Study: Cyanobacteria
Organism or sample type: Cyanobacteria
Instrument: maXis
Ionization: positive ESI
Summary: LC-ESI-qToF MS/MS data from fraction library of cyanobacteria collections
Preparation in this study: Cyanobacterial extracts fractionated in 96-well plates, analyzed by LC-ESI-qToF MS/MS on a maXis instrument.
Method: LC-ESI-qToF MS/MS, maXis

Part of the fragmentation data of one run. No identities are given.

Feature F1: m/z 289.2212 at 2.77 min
Strong: 209.114 | Weak: 135.070 152.947 156.108 164.042 164.946 167.117 169.070 170.083 173.112 174.901 180.982 187.008 191.103 209.078 210.116 211.094 235.209 242.120 243.109 247.096 247.134 250.133 252.040 255.142 259.092 260.975 261.078 264.963 271.061 275.004 275.999 287.070 287.100 287.146 289.218

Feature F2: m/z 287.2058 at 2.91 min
Strong: 273.005 274.006 275.011 | Medium: 120.045 134.015 145.113 146.116 150.067 157.102 158.058 167.140 173.092 174.055 176.140 180.174 183.087 190.129 193.150 194.055 202.058 205.132 206.140 209.115 213.131 214.120 226.169 231.161 238.066 239.156 246.118 246.987 267.148 270.153 276.020 285.123 285.226

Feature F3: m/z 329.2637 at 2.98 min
Strong: 327.152 | Medium: 111.043 113.061 153.054 169.096 170.060 177.127 177.167 179.140 191.080 198.093 215.147 219.140 225.046 226.065 229.082 231.143 236.207 246.894 248.968 249.075 250.114 259.083 261.150 263.034 268.207 271.134 271.200 281.139 283.087 286.273 289.179 295.137 298.115 299.126 311.193

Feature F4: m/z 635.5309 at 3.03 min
Strong: 329.171 | Medium: 327.153 330.172 | Weak: 123.008 147.082 171.113 179.071 213.091 233.120 249.106 254.207 259.136 269.103 275.123 301.073 329.131 329.214 332.184 343.155 353.228 361.159 367.120 370.100 384.055 393.107 403.167 484.970 509.140 513.215 526.105 559.200 560.267 561.159 572.133 601.473 633.221

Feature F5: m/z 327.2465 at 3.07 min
Strong: 109.099 133.089 163.071 169.122 171.100 176.146 191.071 193.128 235.166 239.100 241.110 249.106 251.066 251.167 265.132 267.267 270.178 283.010 283.177 287.126 289.185 292.150 311.351 325.290 | Medium: 105.068 153.088 165.053 184.971 187.110 216.040 247.091 249.885 258.160 276.196 285.277 325.116

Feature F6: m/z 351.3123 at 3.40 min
Strong: 207.100 209.113 333.200 349.198 | Medium: 121.063 123.039 129.088 139.037 163.020 170.052 179.145 180.113 183.114 191.102 195.098 196.104 201.086 201.109 208.104 211.158 222.163 223.137 233.149 235.129 246.175 250.143 262.150 265.138 265.182 280.232 305.175 307.203 312.204 314.165 316.206 335.217

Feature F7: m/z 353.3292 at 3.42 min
Strong: 351.215 | Medium: 180.112 191.101 207.099 209.113 210.117 293.123 306.183 307.187 308.193 335.216 | Weak: 108.058 139.058 149.096 180.145 181.143 184.030 189.082 192.106 194.088 195.096 196.065 223.104 225.031 235.165 277.006 281.183 289.994 293.179 295.132 305.172 308.156 322.804 323.179 334.222 334.272

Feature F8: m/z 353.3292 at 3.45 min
Strong: 307.187 351.212 | Medium: 97.066 139.044 148.087 151.077 179.140 191.105 195.098 207.096 209.114 229.012 265.184 277.135 277.183 294.115 295.183 305.172 306.171 308.188 310.263 333.201 335.217 | Weak: 121.063 163.058 166.094 195.135 203.029 220.972 223.091 224.915 237.143 253.163 266.154 295.117 296.361

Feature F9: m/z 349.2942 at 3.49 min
Strong: 263.155 301.138 305.170 | Medium: 64.086 112.864 123.083 123.114 137.066 147.062 147.079 166.062 167.071 179.073 180.113 207.101 209.103 219.104 219.166 220.145 223.094 260.924 261.216 262.158 265.138 271.130 279.233 280.229 289.083 293.095 293.162 302.132 306.163 307.092 307.189 308.188 309.898

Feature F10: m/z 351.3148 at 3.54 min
Strong: 303.151 305.169 349.196 | Medium: 128.088 142.874 148.120 165.088 174.070 179.104 180.112 208.102 209.117 214.899 240.112 246.154 247.126 249.063 249.147 251.160 253.035 262.158 262.191 263.151 273.190 275.163 275.193 280.159 280.234 288.206 292.171 293.208 306.179 308.188 317.210 333.209 337.237

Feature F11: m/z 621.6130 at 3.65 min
Strong: 333.200 | Medium: 315.188 316.195 334.204 | Weak: 109.100 225.222 311.222 313.171 335.213 337.234

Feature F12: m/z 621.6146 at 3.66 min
Strong: 315.190 333.201 | Medium: 311.218 334.205 335.210 | Weak: 95.086 189.060 200.906 241.078 246.087 266.137 280.124 289.137 297.174 301.127 309.177 314.164 316.192 334.250 453.144 471.301 472.278 566.406 586.446 602.440 616.404

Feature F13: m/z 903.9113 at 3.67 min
Strong: 615.413 | Medium: 309.171 327.186 333.197 345.193 579.396 597.399 598.410 616.419 | Weak: 227.071 235.208 310.183 311.237 328.183 329.125 346.197 350.241 363.203 368.200 399.262 414.156 424.230 472.780 488.104 556.296 580.388 581.394 582.396 598.335 612.251 615.174 617.417 620.410 867.477 901.386 901.476

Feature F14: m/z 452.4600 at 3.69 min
Strong: 299.203 308.212 309.172 327.184 | Medium: 207.211 208.215 225.217 235.202 253.219 299.708 308.714 345.196 | Weak: 123.114 155.091 164.097 169.122 179.181 217.195 218.197 259.168 271.224 272.228 290.200 290.233 291.162 297.172 300.219 300.705 309.709 310.178 321.139 323.171 328.187 329.182 337.234 411.690

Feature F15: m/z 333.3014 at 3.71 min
Strong: 125.096 149.095 197.139 255.174 256.176 315.189 331.184 | Medium: 95.051 101.951 131.004 133.103 147.116 151.078 156.099 166.034 167.087 175.110 185.136 190.126 190.923 195.118 197.097 197.978 203.038 208.093 211.033 211.148 214.164 216.150 256.211 291.204 301.175 313.209 316.192 318.705 319.199

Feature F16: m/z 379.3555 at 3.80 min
Strong: 111.117 149.063 151.040 205.105 250.156 301.130 319.140 332.181 341.095 377.194 377.230 | Medium: 119.087 127.005 145.015 151.003 157.095 165.057 195.114 231.083 237.120 274.183 299.219 302.134 309.118 312.145 313.165 315.098 320.261 323.166 344.244 348.733 355.119 377.307

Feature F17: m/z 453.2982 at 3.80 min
Strong: 239.161 | Medium: 240.166 | Weak: 111.046 190.001 208.145 215.106 257.166 257.191 259.087 278.231 283.868 300.259 302.134 307.096 309.160 316.965 317.213 328.910 337.175 373.091 393.142 393.217 395.121 402.172 413.143 413.264 450.980 451.209

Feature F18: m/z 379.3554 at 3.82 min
Strong: 212.938 265.111 319.139 | Medium: 127.005 137.056 140.058 157.098 169.035 173.095 173.147 177.126 191.075 193.121 199.033 199.117 201.031 223.162 225.140 236.132 245.091 263.988 275.163 280.969 292.212 297.137 301.126 304.175 333.190 334.157 336.131 342.078 345.420 359.173 377.182 377.233 377.366

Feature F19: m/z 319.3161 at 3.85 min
Strong: 239.161 | Medium: 130.078 145.016 157.101 162.976 165.127 173.074 195.118 197.012 208.942 213.133 217.143 221.922 231.145 236.001 240.166 240.994 245.157 256.941 258.282 259.162 267.215 271.162 273.187 274.204 274.234 279.235 289.099 296.926 299.203 300.216 303.111 317.084 317.111 317.167 317.217

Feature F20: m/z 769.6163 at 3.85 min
Strong: 437.193 | Medium: 355.189 362.925 393.136 438.195 | Weak: 158.980 173.093 180.091 186.135 235.094 263.197 355.114 357.205 373.112 382.175 396.021 412.135 416.131 421.244 429.200 489.271 530.076 531.093 604.832 607.369 612.012 622.789 636.353 660.392 661.195 678.254 698.077 721.789 725.241 727.864 733.279

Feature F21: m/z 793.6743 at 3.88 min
Strong: 437.193 | Medium: 379.248 438.193 | Weak: 174.045 177.090 241.115 242.938 309.180 356.139 369.192 378.230 379.671 380.253 420.947 431.087 435.302 436.852 439.196 467.226 524.275 534.787 666.682 684.097 700.899 703.092 715.258

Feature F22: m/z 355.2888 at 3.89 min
Strong: 90.988 127.091 127.877 133.098 141.925 151.142 181.057 196.037 198.137 212.156 213.163 225.096 263.201 266.089 275.201 277.159 278.166 278.960 295.165 312.167 319.228 338.179 339.146 353.229 353.262 | Medium: 118.084 125.016 159.116 170.109 203.089 236.084 255.177 285.824 288.922 293.157 298.150

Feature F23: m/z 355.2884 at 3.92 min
Strong: 197.131 339.230 353.265 | Medium: 95.046 111.118 141.975 147.123 149.094 155.083 164.925 166.963 189.093 198.039 198.120 202.134 203.108 205.121 213.161 216.060 222.139 234.132 245.067 248.020 255.167 260.057 270.056 274.182 277.154 294.158 297.145 298.148 308.215 309.138 316.178 317.194 353.336

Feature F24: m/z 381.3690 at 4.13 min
Strong: 281.137 379.245 | Medium: 97.064 114.010 131.083 135.002 165.989 181.987 208.942 209.106 214.041 221.042 224.264 229.144 230.948 233.146 235.211 239.126 243.124 248.000 268.146 269.128 273.145 276.152 280.870 289.126 293.132 297.203 310.135 318.922 319.138 321.111 323.182 341.163 361.895 366.230

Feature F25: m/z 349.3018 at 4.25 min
Strong: 95.083 132.918 145.098 156.884 212.092 214.917 218.176 224.105 236.098 251.118 251.200 252.125 255.182 256.892 280.173 281.096 286.055 290.175 306.254 316.859 330.218 333.299 333.960 345.031 346.200 347.137 347.188

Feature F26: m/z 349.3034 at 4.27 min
Strong: 111.118 135.083 146.970 149.021 151.095 173.986 197.188 201.921 205.120 210.114 213.171 221.904 225.158 226.180 244.907 251.126 256.143 271.234 290.171 293.874 308.259 310.211 333.193 347.177 347.215 347.253

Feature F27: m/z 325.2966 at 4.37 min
Strong: 277.179 | Medium: 111.043 137.060 249.180 278.180 286.311 323.216 | Weak: 96.089 110.974 129.052 129.127 135.084 135.116 147.077 149.096 149.133 153.973 171.112 173.132 180.206 181.118 203.182 207.057 211.154 217.134 221.143 248.991 255.272 260.718 260.955 273.177 275.319 285.208 291.203 295.217 315.911

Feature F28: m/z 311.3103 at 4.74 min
Strong: 103.005 105.067 109.064 115.005 136.048 136.980 146.974 161.095 182.028 185.215 191.055 207.175 225.073 229.067 235.196 249.162 249.188 249.253 253.120 265.100 268.190 272.978 277.212 287.202 292.201 299.146 309.163 | Medium: 111.115 208.944 223.102 226.952 231.062 278.211 281.288 309.200 309.235

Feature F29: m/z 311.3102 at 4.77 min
Strong: 97.063 111.117 125.094 137.132 139.112 151.840 152.073 154.893 166.165 167.172 173.007 198.124 234.038 247.121 258.081 259.224 263.205 265.158 274.106 275.270 277.216 288.201 298.227 299.149 300.161 300.716 309.124 309.276 | Medium: 144.046 171.102 181.055 243.923 281.134 293.204 309.163 309.218

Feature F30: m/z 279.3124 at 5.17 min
Strong: 109.099 123.117 137.132 195.133 209.151 219.180 223.165 237.183 261.219 | Medium: 95.086 97.113 99.053 101.058 107.081 111.115 121.104 133.099 134.099 137.061 138.143 147.114 151.145 153.091 153.126 159.117 165.121 170.134 179.142 179.176 187.151 188.154 218.967 233.227 239.113 243.219 244.213

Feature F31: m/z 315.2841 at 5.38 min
Strong: 133.104 142.078 245.063 248.962 279.237 313.224 | Medium: 129.053 229.963 252.930 253.250 258.274 313.120

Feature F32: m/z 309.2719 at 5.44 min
Strong: 290.200 299.205 | Medium: 161.133 167.144 182.112 271.177 279.159 290.700 290.795 291.166 291.202 293.778 299.707 300.013 | Weak: 108.994 110.974 151.040 165.021 169.019 173.115 187.110 191.174 217.186 226.084 235.148 239.118 248.902 249.112 253.150 277.146 278.171 290.272 290.822 293.246 299.057 300.212

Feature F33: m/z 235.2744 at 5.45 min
Strong: 217.195 | Medium: 107.086 109.100 121.100 123.117 133.104 135.116 139.111 147.116 149.133 161.133 165.125 165.162 175.148 177.164 193.162 218.197 | Weak: 105.072 111.082 113.097 119.084 122.103 134.101 137.094 137.132 145.144 146.112 151.110 151.147 163.117 163.144 178.168 191.182 195.228 212.106 218.240

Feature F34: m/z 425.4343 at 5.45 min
Strong: 299.206 299.706 309.172 327.183 345.190 416.303 | Medium: 99.077 111.113 154.087 155.098 182.101 207.226 217.194 225.219 235.201 247.272 253.219 279.174 290.201 290.702 291.157 293.208 294.853 300.208 310.175 310.714 311.166 311.695 328.189 329.189 346.194 353.157 377.164 407.309 416.802 417.809

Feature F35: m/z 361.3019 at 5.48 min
Strong: 293.209 | Medium: 294.215 | Weak: 139.113 149.025 179.058 179.146 183.026 185.091 190.108 232.094 255.169 270.087 279.194 290.201 297.174 299.204 303.196 315.194 327.186 334.283 341.201 345.164 359.406

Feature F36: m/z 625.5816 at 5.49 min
Strong: 293.209 309.174 327.185 | Medium: 158.969 179.002 179.181 220.932 249.152 279.150 285.126 288.922 291.165 323.151 327.245 345.194 354.010 355.089 355.176 356.186 361.191 373.190 374.193 391.204 444.278 468.310 485.828 487.807 578.234 579.394 580.397 | Weak: 109.100 137.025 329.188 353.267 359.223 392.211

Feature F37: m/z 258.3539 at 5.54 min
Strong: 68.998 139.101 147.114 149.039 155.010 165.164 189.171 207.174 216.032 220.036 220.208 235.145 239.091 247.047 256.257

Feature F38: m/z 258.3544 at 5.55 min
Strong: 111.113 122.113 165.166 173.139 175.081 189.045 189.162 194.217 219.093 220.234 221.079 238.974 240.269 247.119 256.254

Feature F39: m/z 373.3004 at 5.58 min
Strong: 293.209 294.215 | Medium: 295.218 355.177 | Weak: 114.028 134.980 140.046 145.077 201.039 203.149 207.213 235.196 255.045 265.194 273.139 280.235 281.249 291.158 309.170 311.119 315.189 317.918 325.146 327.189 333.200 335.204 340.169 343.165 351.148 356.237 371.171 371.230 371.280

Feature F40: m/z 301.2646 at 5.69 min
Strong: 207.211 225.221 | Medium: 74.934 95.084 109.100 137.133 151.148 155.142 217.195 226.224 235.205 253.216 281.245 | Weak: 93.067 97.100 100.857 109.129 125.040 127.108 137.094 139.112 152.156 156.151 157.117 165.122 165.171 179.177 198.157 199.964 208.214 218.194 235.253 258.274 283.189 291.190 292.203
